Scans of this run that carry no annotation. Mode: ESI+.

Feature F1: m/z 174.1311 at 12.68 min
mz,intensity
174.1292,999
161.0101,188
160.9616,61
160.0140,404
159.0153,47
142.9495,44
132.0815,97
131.9823,42
118.0678,93
98.9594,215

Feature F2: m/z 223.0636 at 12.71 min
mz,intensity
223.0605,999
209.0120,102
207.0333,206
191.0228,155
177.9624,166
163.9769,221
163.0278,195
149.0230,118
145.9660,201
84.9599,165

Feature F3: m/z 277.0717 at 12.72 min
mz,intensity
277.0711,999
262.9284,79
248.9338,39
245.1526,50
235.1690,43
231.0540,65
175.1136,46
165.0480,401
164.0398,284
123.0809,69

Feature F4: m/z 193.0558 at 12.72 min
mz,intensity
178.9644,434
165.9761,340
164.9789,394
160.9573,295
150.9670,406
147.9656,597
147.0120,999
132.9554,802
103.9390,387
72.9370,271

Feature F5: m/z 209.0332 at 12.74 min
mz,intensity
181.0041,26
177.0076,50
162.9956,223
162.9588,26
153.0909,25
144.9843,79
102.9702,113
100.9582,32
98.9864,42
84.9596,999

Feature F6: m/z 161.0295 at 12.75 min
mz,intensity
147.0406,112
147.0152,89
146.9729,130
133.0248,169
132.9586,120
129.0301,945
127.0344,407
115.0144,999
113.0187,144
96.9375,135

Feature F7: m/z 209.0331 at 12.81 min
mz,intensity
181.0042,34
177.0074,60
162.9955,257
144.9892,74
144.9853,73
120.9806,34
102.9701,155
100.9583,36
98.9865,41
84.9596,999

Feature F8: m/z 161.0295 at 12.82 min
mz,intensity
147.0406,114
147.0156,86
146.9728,122
133.0248,166
132.9584,120
129.0301,956
127.0344,432
115.0144,999
113.0187,156
96.9375,124

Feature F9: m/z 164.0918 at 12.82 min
mz,intensity
150.9686,231
132.9581,328
119.0188,927
117.9456,538
104.9632,999
101.0082,345
99.9350,651
90.9475,213
88.9682,409
72.9370,216

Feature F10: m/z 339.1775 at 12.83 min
mz,intensity
339.1731,999
329.0553,28
321.1381,52
311.0476,87
307.1904,89
221.0742,145
181.0167,14
180.0345,100
163.0082,28
144.9979,13

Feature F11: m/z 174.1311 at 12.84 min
mz,intensity
174.1290,999
161.0100,205
160.9617,70
160.0139,411
159.0149,48
142.9496,49
132.0813,106
131.9823,47
118.0676,85
98.9594,238

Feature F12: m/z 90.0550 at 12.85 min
mz,intensity
90.0554,253
72.0808,999

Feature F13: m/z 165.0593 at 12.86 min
mz,intensity
134.9964,70
121.0163,108
120.9807,54
120.0200,219
116.9858,74
106.9637,200
104.9483,198
102.9702,141
91.9394,48
84.9596,999

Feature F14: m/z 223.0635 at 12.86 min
mz,intensity
223.0596,999
207.0317,231
191.0228,280
177.9994,253
177.9620,346
163.9769,442
163.0280,379
149.0245,220
145.9662,419
84.9598,268

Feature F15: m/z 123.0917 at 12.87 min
mz,intensity
123.0954,999
120.9598,42
108.9590,235
106.9434,445
94.9436,61
93.9356,86
81.0700,48
77.9408,51
60.9385,67
59.9304,67

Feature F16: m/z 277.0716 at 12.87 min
mz,intensity
277.0705,999
262.9279,128
249.9373,54
248.9350,94
231.9281,51
231.0522,77
220.9036,67
173.0799,64
140.1413,51
84.9597,108

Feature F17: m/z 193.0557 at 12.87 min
mz,intensity
178.9653,467
165.9762,323
164.9788,335
160.9556,298
150.9678,470
147.9655,637
147.0119,999
132.9554,819
103.9393,408
90.9476,326

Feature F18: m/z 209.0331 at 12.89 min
mz,intensity
181.0056,29
177.0069,48
162.9954,224
162.9588,25
144.9846,91
120.9810,24
102.9701,125
100.9581,35
98.9864,43
84.9596,999

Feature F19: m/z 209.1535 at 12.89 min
mz,intensity
209.1533,511
181.0034,25
177.0093,50
162.9951,234
144.9849,80
120.9809,32
102.9702,123
100.9582,30
98.9864,40
84.9596,999

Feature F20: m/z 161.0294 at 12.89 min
mz,intensity
147.0405,129
146.9727,117
133.0247,174
132.9585,103
129.0301,955
127.0344,420
115.0144,999
114.9480,81
113.0187,129
96.9376,108

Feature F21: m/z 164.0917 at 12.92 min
mz,intensity
150.9685,221
132.9580,318
131.9612,221
119.0187,921
117.9455,567
104.9631,999
101.0081,349
99.9349,685
90.9474,210
88.9682,441

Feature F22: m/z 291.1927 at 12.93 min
mz,intensity
277.9189,209
276.9420,95
263.0778,97
261.8880,187
260.9866,76
259.1679,999
248.9452,143
245.0663,166
244.9235,141
84.9592,213

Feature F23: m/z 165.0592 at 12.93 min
mz,intensity
134.9961,70
121.0162,123
120.9804,52
120.0198,224
116.9857,76
106.9636,204
104.9481,210
102.9700,142
91.9393,55
84.9595,999

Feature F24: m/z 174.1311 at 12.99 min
mz,intensity
174.1288,999
161.0101,218
160.9619,64
160.0140,430
159.0152,47
142.9495,48
132.0813,107
131.9813,44
118.0675,75
98.9594,242

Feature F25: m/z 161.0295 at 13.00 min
mz,intensity
147.0410,110
147.0152,87
146.9730,109
133.0250,175
132.9586,103
129.0302,943
127.0346,425
115.0146,999
113.0188,134
96.9377,112

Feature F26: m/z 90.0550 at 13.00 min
mz,intensity
90.0546,308
72.0808,999

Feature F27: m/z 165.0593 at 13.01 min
mz,intensity
134.9963,65
121.0163,120
120.9809,51
120.0200,225
116.9856,74
106.9637,210
104.9483,206
102.9702,128
91.9394,51
84.9596,999

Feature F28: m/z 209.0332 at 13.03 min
mz,intensity
181.0043,31
177.0075,56
162.9957,240
162.9597,24
144.9852,73
120.9810,38
102.9702,143
100.9584,32
98.9866,40
84.9597,999

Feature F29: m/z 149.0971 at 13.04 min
mz,intensity
136.9894,170
122.9739,214
118.9788,255
104.9633,999
102.9476,174
88.9683,248
86.9539,207
85.9633,264
84.9596,571
72.9371,161

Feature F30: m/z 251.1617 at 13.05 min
mz,intensity
251.1594,999
236.9913,364
219.0556,100
218.9817,190
206.9794,641
205.0095,309
188.9688,225
149.0231,252
98.9839,464
84.9595,121

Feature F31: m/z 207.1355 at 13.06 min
mz,intensity
207.1360,700
192.9706,589
178.9565,589
174.9745,197
164.9772,330
160.9596,999
146.9667,395
142.9494,504
98.9593,991
84.9594,548

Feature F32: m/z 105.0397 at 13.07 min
mz,intensity
88.0756,999
77.0065,77
70.0649,482
60.0447,118

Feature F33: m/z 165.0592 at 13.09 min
mz,intensity
138.0302,55
134.9962,72
121.0162,130
120.9803,57
120.0198,248
116.9857,75
106.9636,225
104.9482,212
102.9701,136
84.9595,999

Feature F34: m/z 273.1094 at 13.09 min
mz,intensity
258.8978,117
255.2106,78
201.9194,75
183.9085,120
182.9374,79
160.1070,59
140.1424,225
139.1353,999
96.0806,154
84.9587,85

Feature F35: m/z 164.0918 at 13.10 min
mz,intensity
150.9686,233
132.9581,318
131.9613,221
119.0188,914
117.9457,604
104.9632,999
101.0083,353
99.9350,700
90.9476,224
88.9683,408

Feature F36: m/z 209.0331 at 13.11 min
mz,intensity
181.0038,33
177.0076,57
162.9956,256
162.9593,25
144.9847,66
120.9806,38
102.9701,150
100.9584,29
98.9866,35
84.9596,999

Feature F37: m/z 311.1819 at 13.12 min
mz,intensity
265.9384,50
264.8726,49
250.9367,59
237.1105,72
232.9277,90
209.1186,75
208.8826,61
90.9763,52
84.9594,133
60.0810,999

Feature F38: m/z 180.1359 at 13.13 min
mz,intensity
134.9963,106
120.9807,44
116.9857,95
102.9701,158
84.9596,999

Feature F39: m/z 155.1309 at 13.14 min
mz,intensity
141.0134,545
127.0344,110
123.0028,103
122.9745,48
113.0187,999
108.9588,207
106.9433,207
99.0031,106
95.0080,69
60.0809,233

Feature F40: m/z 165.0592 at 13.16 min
mz,intensity
134.9963,68
121.0164,127
120.9807,57
120.0200,264
116.9857,78
106.9637,236
104.9483,237
102.9702,131
91.9394,57
84.9596,999

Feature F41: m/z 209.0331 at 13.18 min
mz,intensity
181.0036,39
177.0077,56
162.9961,260
144.9892,71
144.9853,72
120.9809,36
102.9703,154
100.9585,38
98.9865,34
84.9597,999

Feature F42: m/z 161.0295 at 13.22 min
mz,intensity
147.0408,117
147.0146,96
146.9729,103
133.0247,155
132.9580,92
129.0300,974
127.0344,417
115.0143,999
113.0187,136
96.9375,132

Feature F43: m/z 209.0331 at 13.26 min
mz,intensity
181.0034,29
177.0078,57
162.9951,245
162.9588,31
144.9843,75
120.9810,27
102.9701,132
100.9584,40
98.9863,42
84.9596,999

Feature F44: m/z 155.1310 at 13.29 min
mz,intensity
141.0135,566
127.0343,117
123.0031,91
122.9746,49
113.0188,999
108.9589,206
106.9435,208
99.0032,101
95.0084,63
60.0809,238

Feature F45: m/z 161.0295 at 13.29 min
mz,intensity
147.0406,127
147.0151,84
146.9731,112
133.0247,187
132.9581,104
129.0300,978
127.0343,436
115.0143,999
113.0186,149
96.9374,124

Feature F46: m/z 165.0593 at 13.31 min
mz,intensity
138.0303,70
134.9963,76
121.0164,143
120.9806,71
120.0199,290
116.9859,75
106.9637,257
104.9483,261
102.9702,152
84.9596,999

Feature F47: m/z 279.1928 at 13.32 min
mz,intensity
279.1937,999
250.9379,459
246.9474,113
232.9271,935
214.9169,160
204.9330,165
186.9228,132
158.9276,256
149.0229,204
84.9597,231

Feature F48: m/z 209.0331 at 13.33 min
mz,intensity
177.0083,55
162.9948,253
153.1273,72
144.9836,72
135.1169,39
125.0963,39
120.9809,41
102.9701,156
100.9583,39
84.9596,999

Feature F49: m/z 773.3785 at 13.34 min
mz,intensity
388.1957,59
387.1926,670
332.1334,79
331.1299,999
275.0670,102
231.0779,67
175.0153,427
101.0598,39
83.0490,72
71.0491,34

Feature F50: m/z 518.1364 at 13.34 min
mz,intensity
504.1211,188
487.1161,472
486.1153,932
459.1233,292
312.9750,177
298.9608,999
291.0668,166
280.9501,701
254.9709,544
236.9608,390

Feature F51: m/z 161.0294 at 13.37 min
mz,intensity
147.0406,109
147.0150,81
146.9733,100
133.0247,164
132.9586,85
129.0301,942
127.0345,417
115.0145,999
113.0188,137
96.9375,112

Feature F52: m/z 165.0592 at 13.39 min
mz,intensity
138.0304,65
134.9962,69
121.0163,146
120.0200,295
116.9857,73
106.9637,263
104.9483,274
102.9702,133
91.9394,64
84.9596,999

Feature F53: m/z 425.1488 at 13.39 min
mz,intensity
411.0240,205
393.2023,177
379.8434,181
357.1464,999
288.9216,275
220.9314,562
199.2271,184
90.9761,543

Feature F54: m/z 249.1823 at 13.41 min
mz,intensity
238.9171,206
234.9221,209
221.0316,118
220.9063,999
203.0226,176
202.8953,282
192.9122,230
174.9014,192
84.9594,117
60.0811,118

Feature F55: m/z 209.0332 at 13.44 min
mz,intensity
181.0032,34
177.0081,54
162.9956,233
162.9594,29
144.9844,70
120.9808,30
102.9701,140
100.9580,37
98.9865,38
84.9596,999

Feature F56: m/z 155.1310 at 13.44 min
mz,intensity
141.0135,554
127.0346,116
123.0032,100
122.9747,57
113.0189,999
108.9589,217
106.9435,222
99.0031,96
95.0084,55
60.0810,263

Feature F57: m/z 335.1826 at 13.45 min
mz,intensity
321.1674,213
317.1702,409
303.1463,500
294.0899,407
289.1385,681
275.1137,139
265.1310,583
247.1211,999
236.1185,157
71.0855,145

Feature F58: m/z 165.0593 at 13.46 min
mz,intensity
138.0306,76
134.9962,80
121.0164,160
120.9806,72
120.0200,309
116.9858,75
106.9637,275
104.9483,281
102.9702,155
84.9596,999

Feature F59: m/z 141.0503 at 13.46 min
mz,intensity
127.0344,999
125.0392,38
123.0563,35
114.0201,29
113.0188,793
109.8710,28
99.0036,45
96.9625,58
95.0083,87
82.9465,34

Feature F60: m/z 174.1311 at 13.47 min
mz,intensity
174.1281,999
161.0100,204
160.9616,77
160.0139,402
159.0150,48
142.9494,49
132.0813,115
131.9821,43
118.0674,72
98.9594,270

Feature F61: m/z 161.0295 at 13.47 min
mz,intensity
147.0407,116
147.0151,73
146.9733,90
133.0249,165
132.9588,84
129.0302,982
127.0345,408
115.0145,999
113.0188,144
96.9377,107

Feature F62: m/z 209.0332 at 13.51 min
mz,intensity
181.0038,28
177.0077,57
162.9956,228
162.9594,29
144.9842,82
120.9806,28
102.9701,130
100.9583,36
98.9865,36
84.9596,999

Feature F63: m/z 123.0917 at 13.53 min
mz,intensity
123.0948,999
120.9595,40
108.9589,226
106.9435,432
94.9436,52
93.9354,77
81.0699,50
77.9411,46
60.9382,69
59.9305,56

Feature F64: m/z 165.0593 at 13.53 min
mz,intensity
138.0303,68
134.9963,70
121.0163,160
120.0199,318
116.9857,76
106.9636,279
104.9482,290
102.9701,151
91.9393,70
84.9596,999

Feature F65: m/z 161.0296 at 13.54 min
mz,intensity
147.0406,106
147.0152,78
146.9730,89
133.0247,140
132.9582,83
129.0301,962
127.0345,418
115.0145,999
113.0186,137
96.9375,121

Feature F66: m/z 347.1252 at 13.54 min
mz,intensity
347.1232,999
205.0782,79
105.9348,68
90.9767,196
84.9597,109
80.9480,107
60.0808,102

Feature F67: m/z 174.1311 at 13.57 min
mz,intensity
174.1291,999
161.0101,219
160.9616,77
160.0139,437
159.0167,38
142.9491,52
132.0812,104
131.9819,50
118.0674,67
98.9595,289

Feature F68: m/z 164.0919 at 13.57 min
mz,intensity
150.9686,176
132.9581,298
131.9613,217
119.0188,999
117.9456,597
104.9633,856
101.0082,409
99.9350,778
88.9683,390
74.9527,177

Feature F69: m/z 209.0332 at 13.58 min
mz,intensity
181.0048,35
177.0083,53
162.9954,245
162.9589,29
144.9843,69
120.9808,34
102.9702,147
100.9582,38
98.9864,38
84.9597,999

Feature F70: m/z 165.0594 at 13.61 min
mz,intensity
152.9691,68
134.9963,68
121.0164,165
120.0200,331
116.9858,77
106.9637,268
104.9483,287
102.9702,136
91.9395,70
84.9596,999

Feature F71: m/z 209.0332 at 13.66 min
mz,intensity
181.0034,32
177.0076,58
162.9955,252
162.9593,30
144.9848,72
120.9808,41
102.9702,151
100.9586,39
98.9866,35
84.9597,999

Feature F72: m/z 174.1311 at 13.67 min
mz,intensity
174.1283,999
161.0099,189
160.9609,83
160.0139,405
159.0157,46
142.9490,45
132.0812,112
131.9821,49
118.0671,63
98.9594,266

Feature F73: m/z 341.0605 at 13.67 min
mz,intensity
341.0578,999
327.1819,28
295.0277,82
262.0665,30
80.9475,44

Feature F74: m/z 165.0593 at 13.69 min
mz,intensity
152.9691,71
138.0306,72
121.0163,169
120.0199,337
116.9857,76
106.9636,302
104.9482,304
102.9701,141
91.9394,77
84.9596,999

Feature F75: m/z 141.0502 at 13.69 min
mz,intensity
128.0355,24
127.0344,999
127.0129,37
125.0398,24
113.0189,711
99.0035,37
98.9420,35
96.9625,74
95.0084,94
82.9469,39

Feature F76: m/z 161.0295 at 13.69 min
mz,intensity
147.0409,117
147.0152,82
146.9733,93
133.0248,163
132.9588,85
129.0302,984
127.0346,426
115.0145,999
113.0189,148
96.9376,115

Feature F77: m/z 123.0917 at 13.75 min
mz,intensity
123.0947,999
108.9592,211
106.9434,443
94.9440,53
93.9352,62
81.0699,40
77.9410,42
76.9328,36
60.9380,62
59.9303,42

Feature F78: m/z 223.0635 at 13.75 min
mz,intensity
223.0622,190
205.0895,109
173.1183,999
172.1154,178
163.9763,112
163.0269,118
145.9655,107
117.0559,404
116.0527,450
57.0701,210

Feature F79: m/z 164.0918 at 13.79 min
mz,intensity
150.9686,187
132.9582,254
131.9613,240
119.0188,999
117.9457,618
104.9633,818
101.0082,401
99.9350,720
90.9476,175
88.9683,356

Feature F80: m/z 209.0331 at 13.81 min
mz,intensity
181.0023,29
177.0068,61
162.9952,240
162.9595,31
144.9844,73
120.9805,34
102.9702,146
100.9579,47
98.9864,31
84.9596,999

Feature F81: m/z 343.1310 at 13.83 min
mz,intensity
343.1274,999
329.8979,35
329.1581,28
315.8805,102
311.1552,72
297.8715,54
259.8937,28
240.2315,319
204.0869,31
84.9593,34

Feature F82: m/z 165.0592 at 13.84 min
mz,intensity
152.9691,73
138.0306,84
121.0163,184
120.0200,365
116.9856,73
106.9637,329
104.9483,315
102.9702,137
91.9394,80
84.9596,999

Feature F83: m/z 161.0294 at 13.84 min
mz,intensity
147.0407,93
147.0149,79
146.9732,79
133.0247,146
132.9583,73
129.0301,945
127.0344,420
115.0144,999
113.0187,143
96.9376,111

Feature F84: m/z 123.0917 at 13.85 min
mz,intensity
123.0944,999
120.9591,48
108.9588,265
106.9434,448
94.9441,46
93.9357,73
81.0699,52
77.9404,47
60.9381,55
59.9306,51

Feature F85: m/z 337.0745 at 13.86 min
mz,intensity
337.0744,999
308.8947,26
276.8758,10
258.8607,10
218.8679,39
205.0898,7
204.0874,17
202.8737,7
173.0952,21
127.0359,13

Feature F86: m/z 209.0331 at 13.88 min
mz,intensity
181.0029,30
177.0072,56
162.9948,244
162.9589,35
144.9843,68
120.9804,39
102.9702,149
100.9582,42
98.9862,38
84.9596,999

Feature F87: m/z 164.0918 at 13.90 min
mz,intensity
150.9687,172
132.9581,261
131.9613,236
119.0188,999
117.9456,638
104.9633,806
101.0082,420
99.9350,826
88.9683,381
68.9822,181

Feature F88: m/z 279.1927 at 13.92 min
mz,intensity
279.1935,700
250.9380,476
246.9440,141
232.9276,999
214.9173,158
204.9330,174
186.9229,156
158.9275,267
149.0233,898
84.9595,245

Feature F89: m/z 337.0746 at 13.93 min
mz,intensity
337.0747,999
308.8896,24
276.8746,8
258.8640,5
234.8980,6
220.8843,9
219.8723,6
218.8682,39
204.0877,14
173.0970,11

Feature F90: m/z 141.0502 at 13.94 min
mz,intensity
127.0345,999
125.0376,28
123.0553,27
113.0189,799
99.0028,36
96.9626,70
95.0867,26
95.0086,97
82.9463,36
80.9931,29

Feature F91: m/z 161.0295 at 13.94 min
mz,intensity
147.0405,117
147.0147,86
146.9736,84
133.0249,160
132.9583,66
129.0302,955
127.0345,424
115.0145,999
113.0188,138
96.9376,105

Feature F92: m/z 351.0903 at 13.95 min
mz,intensity
351.0901,999
322.9204,69
319.2242,34
319.0803,29
308.9007,24
258.8602,24
220.8825,26
218.8680,50
204.0871,232
90.9763,45

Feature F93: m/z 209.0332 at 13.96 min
mz,intensity
181.0025,28
177.0069,57
162.9947,251
162.9586,32
144.9845,68
120.9803,33
102.9700,142
100.9581,44
98.9863,35
84.9595,999

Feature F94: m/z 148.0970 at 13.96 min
mz,intensity
120.9809,40
116.9857,30
102.9702,150
88.0755,42
84.9596,999

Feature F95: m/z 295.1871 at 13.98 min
mz,intensity
268.9023,48
266.9110,92
250.8927,32
248.8996,171
236.8769,34
204.0879,48
192.9100,70
174.9005,87
84.9596,90
60.0809,999

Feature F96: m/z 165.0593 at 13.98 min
mz,intensity
152.9693,76
138.0305,86
121.0164,201
120.9806,79
120.0200,405
106.9637,327
104.9483,335
102.9702,133
91.9396,82
84.9597,999

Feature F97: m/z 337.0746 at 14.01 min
mz,intensity
337.0743,999
322.9186,10
308.8921,25
276.8760,6
258.8675,7
220.8810,11
218.8672,41
207.1003,7
204.0849,7
173.0964,39

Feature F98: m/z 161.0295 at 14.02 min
mz,intensity
147.0406,116
147.0149,79
146.9734,82
133.0248,146
129.0300,953
127.0344,422
115.0144,999
114.9480,72
113.0186,133
96.9374,101

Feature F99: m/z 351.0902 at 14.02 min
mz,intensity
351.0890,999
322.9200,59
319.0780,29
276.8659,29
274.9787,32
220.8815,34
218.8663,57
204.0861,141
90.9763,40
84.9590,27

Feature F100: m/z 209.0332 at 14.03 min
mz,intensity
181.0036,29
177.0103,53
162.9948,235
162.9590,37
144.9837,80
120.9803,33
102.9701,141
100.9584,39
98.9865,35
84.9596,999

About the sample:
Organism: Mus musculus
Acquired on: Q Exactive HF
Study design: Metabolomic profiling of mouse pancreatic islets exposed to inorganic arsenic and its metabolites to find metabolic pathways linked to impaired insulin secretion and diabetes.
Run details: material: pancreatic islets
Project: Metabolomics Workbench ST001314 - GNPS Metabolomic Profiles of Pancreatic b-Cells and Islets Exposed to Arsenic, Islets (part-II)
